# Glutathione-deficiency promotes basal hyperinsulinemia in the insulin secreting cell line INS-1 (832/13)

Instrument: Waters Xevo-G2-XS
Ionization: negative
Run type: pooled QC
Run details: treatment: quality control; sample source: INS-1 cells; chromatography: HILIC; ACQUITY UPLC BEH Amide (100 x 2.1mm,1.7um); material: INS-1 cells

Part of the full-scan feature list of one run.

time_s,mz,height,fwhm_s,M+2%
42,234.064,2.3e5,2,-
42,185.154,1.6e5,1,-
43,269.212,1.8e5,2,-
43,143.107,4.3e6,2,-
43,250.112,1.0e6,2,4
43,797.533,9.8e5,2,17
43,171.137,3.8e5,1,-
43,571.279,3.2e5,2,7
43,419.256,1.2e5,1,-
43,747.520,1.3e7,2,-
43,557.301,3.9e6,1,5
43,745.502,3.5e6,2,-
43,769.503,2.7e6,2,-
43,719.486,1.7e6,2,-
43,747.796,7.2e5,1,-
43,157.122,4.9e5,1,-
43,299.259,4.3e5,2,-
43,529.267,4.1e5,2,8
43,583.313,3.1e5,2,23
43,555.282,2.3e5,2,-
43,748.019,2.0e5,1,-
43,547.321,1.9e5,2,-
43,309.172,1.7e5,1,-
43,733.502,1.5e5,2,-
43,433.331,1.4e5,2,-
43,745.781,1.2e5,2,-
43,543.283,1.1e5,1,-
43,749.151,1.0e5,2,-
44,475.318,1.8e6,2,-
44,293.176,1.1e6,1,-
44,501.337,9.1e5,1,-
44,236.104,8.2e5,1,-
44,353.050,8.1e5,1,-
44,503.352,7.7e5,1,6
44,221.153,6.1e5,2,-
44,523.319,4.5e5,2,18
44,473.303,2.7e5,1,-
44,271.229,2.2e5,2,-
44,220.146,1.4e5,1,-
44,497.167,1.2e5,1,-
44,515.250,1.0e5,1,-
44,248.079,6.7e5,1,-
44,255.088,9.7e4,1,-
44,950.689,5.2e5,1,-
44,924.671,4.7e5,1,-
44,876.578,2.1e5,2,-
44,948.672,2.0e5,1,-
44,976.701,1.7e5,1,-
44,974.687,1.4e5,1,-
44,880.606,1.4e5,3,-
44,928.700,1.2e5,1,18
45,772.531,3.9e6,2,-
45,852.576,1.0e6,5,-
45,866.592,8.5e5,3,-
45,794.566,6.5e5,3,-
45,854.591,6.0e5,5,16
45,868.607,5.1e5,3,17
45,850.562,3.9e5,3,-
45,864.578,3.4e5,2,-
45,800.553,3.4e5,3,-
45,878.592,2.4e5,5,-
45,892.607,1.8e5,3,-
45,838.558,1.8e5,2,-
45,820.584,1.6e5,4,-
45,824.552,1.5e5,3,-
45,890.593,1.3e5,3,-
45,900.669,1.1e5,2,-
45,780.555,1.1e5,3,-
45,806.576,1.0e5,5,-
45,748.527,7.2e6,3,18
45,788.527,5.8e6,2,-
45,746.514,5.0e6,2,-
45,722.514,3.9e6,2,10
45,774.539,2.2e6,2,-
45,792.554,1.8e6,3,-
45,826.560,1.2e6,4,-
45,840.577,1.2e6,3,-
45,786.510,6.7e5,2,-
45,748.804,2.8e5,2,-
45,721.492,2.5e5,3,-
45,746.788,1.8e5,1,-
45,812.533,1.2e5,3,-
45,734.506,1.1e5,1,-
45,764.523,6.0e6,3,-
45,762.510,5.0e6,3,-
45,790.544,5.0e6,3,-
45,766.538,4.4e6,3,15
45,760.496,9.4e5,3,-
45,844.604,4.5e5,3,16
45,770.570,3.6e5,5,-
45,764.802,2.0e5,2,-
45,788.809,1.5e5,2,-
45,722.784,1.3e5,2,-
45,738.507,1.6e6,3,23
45,816.570,1.2e6,4,-
45,802.561,1.0e6,4,-
45,818.585,9.7e5,4,-
45,736.495,7.0e5,3,-
45,830.592,5.3e5,5,14
45,762.786,1.6e5,2,-
45,766.818,1.1e5,3,-
46,776.545,1.6e6,6,11
46,804.574,9.4e5,4,-
46,742.541,9.0e5,4,-
46,716.522,1.1e6,7,6
46,744.552,6.4e5,5,-
46,714.507,3.5e5,5,-
46,688.493,1.2e5,18,-
50,255.232,2.5e5,58,-
52,819.523,3.5e5,3,27
53,795.544,1.2e5,5,-
53,157.122,1.8e5,2,-
54,283.263,1.9e5,11,-
55,283.266,1.8e5,7,-
57,143.107,2.5e6,4,-
57,874.654,1.4e5,3,-
57,309.205,9.6e4,3,-
57,924.672,2.0e5,3,-
57,950.689,2.0e5,3,-
57,952.703,1.2e5,3,17
62,823.561,1.4e5,2,-
65,293.173,1.1e5,2,-
65,293.176,1.1e5,4,-
67,80.916,1.5e5,11,-
67,78.917,1.1e5,11,-
72,342.087,1.0e5,10,-
73,134.046,6.1e5,11,-
74,842.588,2.1e5,33,-
74,296.083,1.6e5,10,-
81,122.974,1.1e5,55,-
82,745.557,1.5e5,56,-
83,817.577,2.3e5,41,-
87,816.572,6.0e5,43,-
87,166.050,2.2e5,7,1
93,773.540,2.1e5,2,-
94,747.516,2.4e5,7,-
95,736.495,1.5e5,32,-
96,134.046,4.2e5,5,-
102,242.174,2.4e5,7,-
102,716.522,9.9e5,32,6
105,688.492,1.5e5,24,-
122,555.272,1.0e5,18,-
123,773.540,9.6e4,2,-
128,509.286,3.5e5,15,-
132,772.530,3.7e5,3,-
132,890.591,1.4e5,3,-
132,876.579,1.1e5,3,-
132,892.607,1.8e5,3,61
132,878.592,1.4e5,3,-
132,820.586,1.3e5,9,20
133,792.553,8.3e5,5,-
133,866.591,8.3e5,3,-
133,868.604,5.9e5,3,14
133,794.569,5.4e5,3,11
133,852.576,5.2e5,3,-
133,854.591,4.0e5,3,-
133,774.541,2.8e5,3,-
133,748.526,8.8e5,3,-
134,746.513,6.5e5,3,-
134,864.576,3.5e5,2,-
134,850.562,2.3e5,2,-
134,750.537,2.8e5,4,-
134,840.577,1.3e6,2,-
134,826.560,9.9e5,2,-
135,722.509,9.5e5,3,9
135,838.560,1.1e5,3,-
135,842.588,3.9e5,3,-
135,828.573,2.7e5,3,-
136,788.527,8.4e5,3,-
136,844.606,7.9e5,3,13
136,770.567,6.8e5,3,11
136,830.592,5.6e5,3,13
136,790.541,1.2e6,3,-
136,766.535,1.9e6,5,23
136,764.521,1.3e6,3,-
136,816.572,1.0e6,3,-
136,814.556,1.0e5,3,-
137,802.560,6.0e5,3,-
137,818.586,1.3e6,3,-
137,762.507,1.1e6,3,-
137,742.538,7.3e5,4,-
137,760.493,1.5e5,3,-
137,744.552,1.1e6,3,-
137,804.574,9.7e5,3,-
138,714.506,1.6e5,6,-
138,738.507,6.0e5,3,22
138,736.493,1.8e5,3,-
138,790.557,1.7e6,3,-
138,716.522,1.3e6,3,6
138,776.544,1.1e6,3,8
138,730.539,1.3e5,3,-
139,671.465,9.8e4,4,-
140,688.492,1.5e5,3,-
144,118.038,1.8e5,14,-
146,212.074,6.8e5,110,-
151,134.046,1.8e6,7,-
157,687.542,9.7e4,5,7
157,685.530,2.2e5,5,-
157,735.522,1.6e5,4,73
159,302.067,6.7e5,5,27
